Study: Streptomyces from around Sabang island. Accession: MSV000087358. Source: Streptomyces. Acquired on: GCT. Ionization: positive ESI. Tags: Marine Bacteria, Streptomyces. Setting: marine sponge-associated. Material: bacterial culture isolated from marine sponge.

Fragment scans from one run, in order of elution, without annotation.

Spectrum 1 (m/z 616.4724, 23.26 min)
mz|rel. int.
267.1613|110
273.2435|128
291.2444|577
292.2456|156
338.2247|116
341.3325|92
353.2029|102
355.2718|128
373.2327|356
374.2339|162
459.2827|187
512.2440|99
523.4089|106
599.4389|1000
600.4406|278
601.3947|93
613.5170|110
614.3688|211

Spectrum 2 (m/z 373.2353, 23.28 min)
mz|rel. int.
93.0695|19
111.0691|22
120.0899|20
273.2020|22
276.2101|15
277.2127|17
291.2391|21
298.2930|22
303.2170|17
311.0341|19
314.1544|15
336.2500|19
342.1125|22
347.3095|17
355.2433|25
356.2436|20
371.1974|31
373.2347|1000

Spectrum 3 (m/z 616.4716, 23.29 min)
mz|rel. int.
133.0837|49
270.0311|66
273.2352|165
291.2383|144
309.2007|51
321.2505|49
355.2533|70
373.2348|214
374.2332|116
397.2523|103
415.2608|66
459.2708|254
462.2437|46
467.3615|64
599.4367|1000
600.4348|509
601.4319|133
614.3546|49

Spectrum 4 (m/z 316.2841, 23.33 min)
mz|rel. int.
95.0787|43
96.0525|41
100.0680|44
106.0837|1000
107.0779|47
132.0472|34
190.0069|50
255.2273|220
280.2300|43
281.1925|49
284.0926|46
298.2702|208
299.2820|132
300.1395|34
300.2758|31
314.1940|54
314.3582|132
316.2824|352

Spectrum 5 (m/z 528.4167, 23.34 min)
mz|rel. int.
225.0136|145
262.1003|125
290.1897|120
303.1479|120
328.2047|122
335.1378|130
338.2610|120
357.2745|185
359.2669|125
371.2234|1000
372.2183|382
397.2626|130
463.0892|130
468.2840|135
492.3363|122
511.3912|673
512.3795|262
526.2859|142

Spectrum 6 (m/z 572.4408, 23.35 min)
mz|rel. int.
273.2339|118
309.2080|130
327.1890|157
338.2558|133
355.2686|151
367.3096|135
385.3132|225
399.2112|98
403.3126|96
415.2522|747
436.1975|127
503.3442|159
504.3751|106
521.3600|232
536.3639|125
555.4044|1000
556.3994|240
557.3970|95

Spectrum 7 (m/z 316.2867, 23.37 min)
mz|rel. int.
88.0702|63
106.0854|1000
108.0318|23
113.0560|26
132.0520|23
255.2256|303
256.2309|78
279.2337|29
281.2561|24
284.0974|31
285.1035|26
296.3270|24
298.1645|53
298.2773|129
299.2697|72
314.2274|23
314.3553|46
316.2888|475

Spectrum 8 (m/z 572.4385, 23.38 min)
mz|rel. int.
89.0564|53
133.0965|36
273.2437|44
274.2507|53
317.2642|42
327.1954|75
353.2091|39
371.2151|41
385.3140|60
415.2554|197
416.2511|74
467.3634|44
503.3663|37
511.3697|57
555.4078|1000
556.4086|254
557.4102|39
572.4335|554

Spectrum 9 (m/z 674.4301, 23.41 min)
mz|rel. int.
251.0959|284
291.2080|363
309.1407|546
338.2561|546
361.2249|238
365.1292|820
365.2229|473
366.1602|430
367.1995|1000
381.2371|436
425.2214|512
483.2815|354
484.2619|259
541.3057|625
599.3389|235
657.3808|766
658.3860|305
672.4351|335

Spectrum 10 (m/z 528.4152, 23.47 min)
mz|rel. int.
133.0885|85
273.2437|108
283.1846|70
309.1877|61
313.2060|123
327.1998|89
335.2827|46
353.2403|40
371.2247|403
372.2376|96
379.3006|60
423.3258|92
424.3407|36
467.3577|105
511.3821|1000
512.3834|449
513.3913|67
514.3748|56

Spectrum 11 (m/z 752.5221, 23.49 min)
mz|rel. int.
257.1067|83
271.1422|85
277.2214|112
285.1329|169
299.1478|121
321.2357|90
351.2526|88
359.1706|137
369.1925|84
373.1712|126
374.1837|150
427.2896|120
428.2797|91
565.4963|118
735.4951|216
736.4940|303
737.4934|115
752.5158|1000

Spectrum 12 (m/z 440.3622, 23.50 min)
mz|rel. int.
95.0798|63
111.0780|67
113.1188|72
115.0286|73
117.0715|78
119.0769|65
120.0397|63
266.0833|69
270.1799|89
283.1779|328
307.1676|78
319.1278|66
327.1905|70
373.2435|63
376.2577|84
423.0632|72
423.3184|151
438.3345|1000

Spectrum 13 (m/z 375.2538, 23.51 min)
mz|rel. int.
105.0661|93
113.0854|43
115.0746|49
130.0620|100
167.0747|56
265.1267|46
281.2062|46
289.2127|52
295.1755|44
298.1962|43
306.2148|76
312.0998|51
330.1114|45
333.1749|100
341.2248|49
355.2534|57
373.1806|108
375.2510|1000

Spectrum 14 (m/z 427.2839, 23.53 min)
mz|rel. int.
95.0811|21
97.1005|22
98.9829|17
107.0869|40
111.1038|25
112.0564|18
121.1093|22
125.0904|18
145.1049|21
291.1996|38
311.3005|33
313.1895|19
355.2548|49
371.1650|21
373.2679|29
409.3123|30
425.2446|38
427.2801|1000

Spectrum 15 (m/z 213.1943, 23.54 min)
mz|rel. int.
91.0531|410
93.0634|355
95.0815|1000
96.1030|65
97.0644|687
98.0559|75
99.0721|97
101.0598|96
103.0490|114
105.0797|77
107.0832|820
109.0993|586
111.1040|174
116.1063|66
121.0978|391
125.0892|163
135.1101|88
139.1097|107

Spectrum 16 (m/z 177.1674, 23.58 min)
mz|rel. int.
91.0507|232
92.8728|49
94.0675|163
95.0834|309
96.0811|211
105.0781|114
107.0842|1000
108.0842|203
109.0912|203
121.1030|252

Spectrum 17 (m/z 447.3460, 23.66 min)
mz|rel. int.
107.0789|84
235.1623|164
273.1702|88
274.1919|96
275.2180|154
276.1858|309
277.2041|132
312.2270|86
383.1126|245
395.2983|88
408.1752|112
411.2989|96
412.4340|104
414.4918|86
428.3151|118
431.2697|92
445.0677|102
445.3073|1000

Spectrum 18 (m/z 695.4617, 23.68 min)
mz|rel. int.
305.1234|19
316.1900|6
363.1587|18
381.1750|137
382.1745|32
383.1827|6
439.2134|25
541.4000|7
573.4328|7
619.3983|68
620.4048|21
621.4241|8
677.4376|16
678.4499|7
691.6492|5
692.4777|6
693.4081|9
695.4547|1000

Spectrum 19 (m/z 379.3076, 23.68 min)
mz|rel. int.
91.0552|500
105.0691|419
131.0752|570
139.1581|430
260.1451|547
272.2015|465
289.2621|605
303.2275|558
308.1586|488
328.2464|430
329.1924|442
333.0678|570
335.0760|616
342.2707|558
361.2125|1000
362.2655|628
377.2521|488
377.2912|721

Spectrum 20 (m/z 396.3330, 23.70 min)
mz|rel. int.
103.0537|76
129.0218|91
133.0830|398
147.0809|78
151.0989|72
261.1992|85
271.1350|91
273.2427|81
287.2572|80
299.1891|93
310.1707|121
323.1495|70
335.2761|290
338.1551|74
364.1330|80
379.3049|1000
380.3069|265
393.2787|72

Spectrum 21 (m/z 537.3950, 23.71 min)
mz|rel. int.
119.0900|80
149.0947|60
305.2007|75
321.2465|70
327.1922|78
339.0969|46
355.2648|76
358.2753|64
380.3310|123
381.3356|111
414.2958|1000
415.3019|170
425.3427|116
483.2938|51
485.3293|45
502.3477|87
534.3251|151
535.3470|98

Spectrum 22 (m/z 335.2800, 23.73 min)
mz|rel. int.
92.0488|364
94.0283|663
105.0664|1000
109.0654|455
147.1211|559
262.1534|338
270.1741|156
279.1010|636
283.1693|312
288.1006|519
291.2302|299
292.1567|467
316.2159|273
319.0953|286
319.2657|273
333.1957|455

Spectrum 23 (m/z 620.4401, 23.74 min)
mz|rel. int.
107.0888|54
109.0949|60
133.0863|109
277.2127|166
321.2388|96
324.1762|81
377.2098|50
392.1982|62
414.2956|52
447.2704|54
491.2850|241
515.3411|85
591.3642|52
603.4045|1000
604.4056|225
605.4219|59
617.4432|119
618.4301|106

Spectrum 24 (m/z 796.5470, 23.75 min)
mz|rel. int.
277.2122|30
321.2354|30
347.8326|24
354.2340|29
373.2663|24
413.2672|85
414.2786|43
495.1967|24
507.5959|26
549.3154|172
550.3270|167
551.3193|54
607.5411|37
667.3799|28
779.5123|145
780.5084|227
781.4932|61
796.5372|1000

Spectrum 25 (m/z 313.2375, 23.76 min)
mz|rel. int.
101.0645|1000
105.0802|529
106.0746|471
117.0964|529
119.0357|431
128.1145|353
129.0542|343
134.9808|363
209.1519|461
259.1650|382
261.2021|520
267.1493|363
277.2159|510
295.0432|578
297.1813|343
298.1218|402
311.2016|392
311.3181|471

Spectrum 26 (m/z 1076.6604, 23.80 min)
mz|rel. int.
413.2652|157
414.2690|44
549.3179|1000
550.3206|428
551.3242|87

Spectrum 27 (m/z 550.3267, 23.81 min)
mz|rel. int.
356.2650|36
357.2685|34
358.2617|47
359.2715|15
413.2644|543
414.2640|157
415.2724|29
431.2702|31
454.2768|19
547.3613|17
550.3217|1000

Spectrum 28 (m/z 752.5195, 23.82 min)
mz|rel. int.
118.0818|12
121.0575|21
133.0810|18
277.2070|21
321.2379|14
355.2520|18
413.2564|25
429.2149|11
549.3135|19
559.3887|13
565.2860|11
717.4671|11
735.4860|186
736.4886|127
737.4852|30
744.5744|12
750.3929|12
752.5143|1000

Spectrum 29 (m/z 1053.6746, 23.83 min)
mz|rel. int.
337.2527|37
355.2624|1000
356.2656|357
357.2725|56
373.2741|339
374.2734|93
375.2736|28
391.2803|93
413.2636|96
414.2574|23
491.3111|190
492.3159|43
527.3506|31
528.3602|84
544.3631|197
545.3584|69
549.3160|543
550.3297|126

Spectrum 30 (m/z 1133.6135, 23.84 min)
mz|rel. int.
413.2674|55
435.2482|374
436.2493|119
453.2581|32
549.3170|711
550.3215|386
551.3289|102
571.2977|1000
572.2997|401
573.3054|57
607.2742|525
608.2772|154
609.2764|193
1076.6550|29
1097.6238|189
1098.6246|169
1099.6261|69
1133.6041|172

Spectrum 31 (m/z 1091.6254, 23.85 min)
mz|rel. int.
564.3303|50
565.2906|1000
566.2936|330
567.2916|153
568.2999|39

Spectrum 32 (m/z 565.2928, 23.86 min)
mz|rel. int.
101.0853|25
105.0677|29
108.0449|22
109.0926|45
269.0746|20
310.1720|25
315.2792|22
339.0947|21
353.9894|22
432.2040|21
455.2526|23
476.2660|27
477.2585|28
510.3560|21
533.2887|23
560.4453|25
563.3701|31
565.2912|1000

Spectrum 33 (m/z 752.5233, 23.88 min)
mz|rel. int.
119.0747|9
121.0609|10
277.2164|22
278.2240|8
309.1922|13
321.2348|7
331.1661|8
354.2177|9
371.2290|9
409.3192|9
443.2866|8
565.5233|8
623.3522|8
691.4573|8
735.4850|220
736.4963|83
737.4929|17
752.5132|1000

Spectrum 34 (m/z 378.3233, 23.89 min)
mz|rel. int.
105.0720|172
107.0810|60
109.0562|75
138.1273|59
145.1202|1000
146.1261|239
277.2098|47
287.0854|72
315.0740|63
326.2429|59
334.1965|63
335.2234|51
361.2881|122
362.2902|142
363.3065|51
376.2522|173
376.3531|94
378.3195|97

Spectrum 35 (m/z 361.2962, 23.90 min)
mz|rel. int.
91.0516|71
105.0366|1000
106.0697|62
121.0714|64
127.0367|80
275.2034|60
293.2139|89
296.0746|60
298.1833|76
299.1506|73
317.0007|64
318.1376|78
321.2877|98
341.0398|71
342.0867|129
343.1154|120
344.1957|62
359.2711|60

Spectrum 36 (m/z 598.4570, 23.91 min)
mz|rel. int.
115.0720|118
159.1298|104
273.1359|108
327.1541|103
329.9576|104
331.2366|205
343.1881|185
349.2566|142
361.2063|140
380.8350|108
547.3184|99
571.4263|134
579.2496|97
581.4153|1000
582.4286|177
595.2717|112
596.3801|237
598.4493|834

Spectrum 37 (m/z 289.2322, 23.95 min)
mz|rel. int.
94.0171|449
95.0800|1000
101.0030|71
104.9144|82
109.0909|377
116.1004|388
118.0426|418
120.0618|500
121.0829|469
154.0795|275
158.1201|500
184.1604|194
258.1617|296
262.0776|173
287.0417|163
287.1421|275

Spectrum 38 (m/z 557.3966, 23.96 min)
mz|rel. int.
105.0663|199
117.0901|216
130.0337|267
277.2108|242
289.1715|242
328.1941|229
333.2174|216
353.1168|199
365.1271|216
369.2010|254
377.3379|208
386.2962|203
423.2979|229
431.3029|203
459.2758|1000
499.3174|381
554.3221|356
555.3684|381

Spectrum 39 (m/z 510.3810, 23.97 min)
mz|rel. int.
105.0680|30
107.0873|27
119.0836|32
337.2516|48
355.2627|1000
356.2637|259
357.2693|37
373.2734|191
374.2769|50
457.3302|52
510.3770|55

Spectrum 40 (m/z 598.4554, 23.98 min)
mz|rel. int.
99.0776|136
101.0860|224
115.0730|189
291.2018|287
331.2514|272
343.1974|327
361.2074|147
367.2688|279
407.3017|136
425.3098|193
481.1883|160
494.3355|136
515.3288|1000
516.3262|265
581.4146|846
582.4250|548
583.4183|226
596.3792|241

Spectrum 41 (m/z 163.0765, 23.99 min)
mz|rel. int.
89.0335|304
92.0519|239
93.0817|58
105.0685|1000
106.0391|333

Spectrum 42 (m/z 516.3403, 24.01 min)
mz|rel. int.
270.0608|18
273.1471|15
356.2628|21
358.2562|20
369.3051|24
370.2939|61
387.2991|17
413.2654|280
414.2690|140
439.3234|21
445.3007|31
481.3289|15
486.3898|21
496.3761|38
499.3365|34
514.2489|16
514.3737|33
516.3362|1000

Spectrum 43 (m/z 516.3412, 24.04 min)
mz|rel. int.
288.0921|24
309.2571|150
310.2567|33
327.2700|30
357.2762|23
358.2745|31
370.3031|32
387.3235|21
413.2674|331
414.2710|63
431.2949|24
445.3047|82
446.3177|44
463.3230|76
464.3087|39
496.3868|26
514.3922|23
516.3341|1000

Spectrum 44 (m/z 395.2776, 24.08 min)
mz|rel. int.
91.0529|23
95.0782|34
107.0954|25
108.0417|67
115.0465|24
117.0692|266
118.0689|52
119.0916|37
121.0966|23
146.0224|32
195.1681|30
273.1056|25
292.2312|25
313.2071|25
333.2661|32
378.2325|27
393.2930|64
395.2732|1000

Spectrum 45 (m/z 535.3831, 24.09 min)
mz|rel. int.
95.0464|530
117.0910|820
307.2744|760
323.2352|570
325.3097|610
343.1265|550
349.2380|750
397.1954|570
408.1984|510
415.2522|1000
473.2914|520
499.3965|720
502.2929|510
517.2391|620
518.3795|770
519.3479|680
532.3342|500
533.3883|730

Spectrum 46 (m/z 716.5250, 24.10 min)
mz|rel. int.
101.0558|1000
270.0195|65
275.1848|76
291.2152|78
333.2356|85
349.2512|97
352.1161|64
387.2127|63
395.2668|62
471.2628|99
472.2679|122
490.3219|58
515.3152|74
699.4734|106
700.4984|76
713.4203|158
714.2571|63
714.4382|153

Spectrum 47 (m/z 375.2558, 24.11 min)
mz|rel. int.
95.0807|448
105.0638|368
111.0783|328
117.0645|617
121.0832|293
137.1285|194
259.8884|184
276.1670|174
277.1633|189
313.2310|214
337.2566|194
339.1938|209
340.2916|189
342.2293|184
353.1163|199
355.2628|1000
373.1791|209
373.2866|254

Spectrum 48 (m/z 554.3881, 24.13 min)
mz|rel. int.
95.0821|24
105.0685|355
106.0727|37
109.0968|21
321.2549|61
322.2563|21
339.2714|191
340.2679|78
343.1280|55
355.2536|22
396.2755|37
423.3290|29
518.3618|1000
519.3601|358
520.3700|65
536.3708|66
537.3751|27
552.2205|23

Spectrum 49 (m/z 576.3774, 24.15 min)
mz|rel. int.
107.0861|132
130.0551|96
136.0397|176
147.0814|121
277.2095|234
303.2221|92
321.2365|191
322.2557|92
329.2087|95
355.2611|100
365.1402|742
365.2579|131
366.1327|188
447.2533|314
448.2538|92
559.3882|1000
560.3938|179
573.3291|91

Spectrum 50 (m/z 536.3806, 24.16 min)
mz|rel. int.
100.0712|547
271.0305|756
337.2332|663
343.1283|872
354.2690|721
357.2180|895
365.1205|1000
366.1275|628
385.2470|721
397.2833|767
415.2824|872
473.2896|593
485.3370|733
502.3589|872
517.3730|965
518.3857|791
519.3402|709
534.3185|581

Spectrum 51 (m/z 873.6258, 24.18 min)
mz|rel. int.
313.3601|237
320.2513|227
338.2556|701
350.1857|227
354.2104|247
365.1256|289
412.2796|397
413.2834|304
431.3067|258
504.2388|227
513.2886|222
549.3236|253
576.3787|536
578.3218|242
706.8455|258
857.5836|1000
858.5938|933
859.5939|314

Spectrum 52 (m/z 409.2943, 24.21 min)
mz|rel. int.
99.0766|56
109.0611|64
111.1107|70
121.0985|54
125.1131|56
149.0883|51
260.0223|56
275.2042|51
283.1039|65
287.1479|60
295.0959|53
316.0557|49
317.1085|51
353.4152|73
373.1743|68
389.2163|51
407.2712|143
409.2887|1000

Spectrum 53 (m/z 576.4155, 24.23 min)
mz|rel. int.
107.0815|37
121.0700|46
133.0858|79
277.2155|278
278.2204|66
303.2345|37
315.1707|38
321.2409|192
322.2485|59
359.2080|58
365.1345|47
365.2661|32
447.2570|336
448.2634|120
515.3463|35
559.3810|1000
560.3867|328
561.3841|91

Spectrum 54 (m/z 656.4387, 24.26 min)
mz|rel. int.
107.0924|322
119.0814|566
291.2287|1000
317.2390|441
330.7271|335
343.1267|487
355.2429|335
375.2591|388
415.2214|388
443.0649|697
469.3347|869
470.3330|401
505.3566|559
599.4191|526
600.3970|362
626.3040|342
653.4454|362
654.4119|513

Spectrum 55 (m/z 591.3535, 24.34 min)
mz|rel. int.
289.2180|20
291.2259|33
295.1416|19
331.2080|17
333.2472|22
416.2911|19
421.2336|18
454.2944|214
455.3029|102
456.3076|29
457.2444|126
458.3072|32
479.2654|22
529.3322|16
537.3167|17
572.3791|23
588.4402|16
591.3447|1000

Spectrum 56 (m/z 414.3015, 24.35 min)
mz|rel. int.
105.0618|183
121.0966|183
210.0621|195
291.2432|272
301.1839|211
304.2201|195
306.1982|248
339.2671|207
355.1060|228
357.2843|268
359.2891|244
361.2708|163
379.2339|163
396.2860|256
399.3755|175
412.3046|195
412.3894|337
414.3034|1000

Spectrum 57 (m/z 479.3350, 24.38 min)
mz|rel. int.
101.0720|19
113.1308|19
254.1968|21
267.2330|18
270.0153|24
283.1771|18
340.1900|20
341.1983|25
343.1371|61
344.2232|31
345.1328|20
349.1279|17
409.2281|19
425.3370|24
426.3357|31
441.2547|18
477.3397|32
479.3330|1000

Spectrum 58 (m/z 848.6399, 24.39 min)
mz|rel. int.
299.2619|528
300.2588|750
366.1981|519
388.2376|491
408.4225|537
416.2442|444
421.3360|491
428.2073|426
459.4248|491
465.3321|509
504.1244|500
523.3856|519
604.3806|611
624.1696|435
630.3616|454
641.3829|574
832.6044|1000
835.5595|472

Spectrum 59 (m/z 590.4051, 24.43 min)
mz|rel. int.
91.0499|278
107.0796|232
133.0877|366
291.2309|1000
292.2552|268
299.1694|304
315.1963|219
317.2643|278
371.2308|320
379.2573|239
428.2746|245
429.2763|226
454.3091|216
455.2893|239
457.2925|252
521.7919|261
555.3996|216
588.3926|314

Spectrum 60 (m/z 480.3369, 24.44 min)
mz|rel. int.
93.0717|292
99.0636|212
121.0711|164
131.0805|266
148.0397|161
273.0999|159
283.1703|196
287.2521|159
291.2269|204
304.2173|161
343.1294|1000
344.2223|275
384.1535|218
397.2369|184
400.1826|193
443.3404|227
444.3475|161
464.2995|207

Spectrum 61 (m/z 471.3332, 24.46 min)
mz|rel. int.
107.0784|500
115.0745|425
150.0544|443
263.1703|519
277.2256|613
283.1690|576
289.2172|425
295.2130|415
299.2600|1000
321.2549|500
363.2555|755
382.2304|453
409.3139|415
451.3143|472
455.2987|519
469.1149|585
469.3109|972
469.4560|528

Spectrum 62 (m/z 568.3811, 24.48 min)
mz|rel. int.
105.0669|69
121.0616|71
133.0962|38
270.0275|30
291.2313|104
292.2454|37
295.2530|34
321.2600|77
335.2643|34
339.2689|153
340.2694|39
355.2524|32
397.2708|36
398.2489|35
414.2980|1000
415.2993|335
416.3030|55
441.3108|32

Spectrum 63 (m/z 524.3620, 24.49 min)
mz|rel. int.
107.0811|451
121.0561|330
133.0883|503
135.0720|301
145.0999|318
265.0780|405
270.0742|306
291.2249|1000
309.1843|532
328.2101|515
335.2583|301
345.1268|387
373.2714|855
419.2715|330
481.3321|306
507.3125|376
522.2931|376
522.4843|312

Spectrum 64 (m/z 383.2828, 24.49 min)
mz|rel. int.
98.0876|135
103.0465|206
108.0669|120
117.0673|110
277.2181|123
279.2222|138
289.2537|107
311.2721|114
321.2271|86
333.1586|98
342.9868|86
343.1263|1000
344.1263|319
345.2826|77
361.1276|144
366.3275|92
367.2400|107
381.2678|457

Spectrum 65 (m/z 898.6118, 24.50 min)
mz|rel. int.
130.0403|762
280.9351|556
292.2247|825
344.1539|524
429.2756|524
481.4219|603
491.1780|762
492.1941|603
495.1893|635
537.1993|730
543.1683|1000
560.2904|571
586.2920|651
594.3898|571
616.1608|667
688.4396|651
752.3989|619
804.6096|920

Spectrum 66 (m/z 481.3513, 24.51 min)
mz|rel. int.
91.0465|344
105.0614|412
109.1078|557
119.0815|657
120.0820|336
270.0585|344
281.0600|367
335.2082|481
343.1340|756
343.8651|382
384.1595|741
413.3134|389
426.3422|458
430.0993|367
430.2854|359
447.2477|427
449.4032|336
479.3199|1000

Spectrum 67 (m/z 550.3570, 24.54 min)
mz|rel. int.
105.0766|125
291.2126|105
307.1976|97
322.2593|89
335.1263|420
335.2612|88
336.1236|84
337.2472|117
339.2611|214
343.1298|681
350.1730|88
413.2437|86
414.2969|1000
415.3143|173
416.3228|136
432.1658|86
461.2539|84
548.3280|214

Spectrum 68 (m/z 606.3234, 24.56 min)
mz|rel. int.
105.0769|18
291.2379|19
293.2084|18
298.1281|19
335.1182|102
336.1175|34
337.3093|18
378.1630|28
381.2510|18
389.2368|17
434.1880|19
437.2935|22
443.2379|18
469.3169|18
470.1625|19
599.5790|18
604.3682|28
606.3198|1000

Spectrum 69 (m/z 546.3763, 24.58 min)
mz|rel. int.
91.0489|461
103.0522|394
117.0715|190
121.0614|459
133.0875|449
289.2453|193
291.2299|1000
292.2366|203
309.1877|211
335.1206|644
355.2638|692
391.2522|195
397.2499|228
403.2316|226
451.2420|278
485.3065|298
520.3464|223
529.3439|206

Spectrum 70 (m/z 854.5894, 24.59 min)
mz|rel. int.
248.2104|168
273.2223|180
292.2376|426
299.0661|168
343.1166|285
387.1095|203
397.2434|176
424.2486|199
439.7225|246
501.3560|199
518.3085|180
596.1211|188
727.9084|234
740.4871|188
760.5566|227
838.5519|598
839.5484|379
854.5837|1000

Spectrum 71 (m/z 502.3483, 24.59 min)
mz|rel. int.
93.0651|286
117.0681|333
119.0836|545
131.1165|281
251.0102|270
283.1720|349
289.2025|418
291.2210|1000
292.2229|466
343.1361|286
344.1240|402
366.2002|302
367.2419|323
373.1846|418
397.2292|444
415.2714|275
487.3840|302
500.3737|603

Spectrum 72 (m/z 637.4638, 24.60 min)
mz|rel. int.
119.0852|51
128.1028|40
145.1322|43
321.1475|58
321.2507|58
322.1420|42
335.1297|54
343.1525|41
483.3917|1000
484.3947|381
485.4012|85
501.3985|314
502.4145|80
619.4441|480
620.4466|279
621.4376|59
634.4105|39
635.4171|88

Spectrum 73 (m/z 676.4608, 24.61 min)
mz|rel. int.
88.9873|61
103.0869|49
110.0531|70
133.1037|57
291.2339|94
321.1448|103
360.2928|51
368.2785|56
375.1625|55
381.2604|66
399.2699|50
466.3056|54
535.3004|58
536.3209|77
642.7697|51
659.4376|377
660.4216|216
676.4598|1000

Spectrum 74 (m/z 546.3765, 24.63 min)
mz|rel. int.
103.0520|392
119.0776|175
121.0618|747
133.0853|481
279.1546|179
291.2319|1000
292.2380|467
309.1925|214
317.2479|178
327.2030|185
335.1190|205
335.2570|285
397.2479|293
403.2279|159
415.2498|249
441.2641|179
528.3696|166
529.3504|214
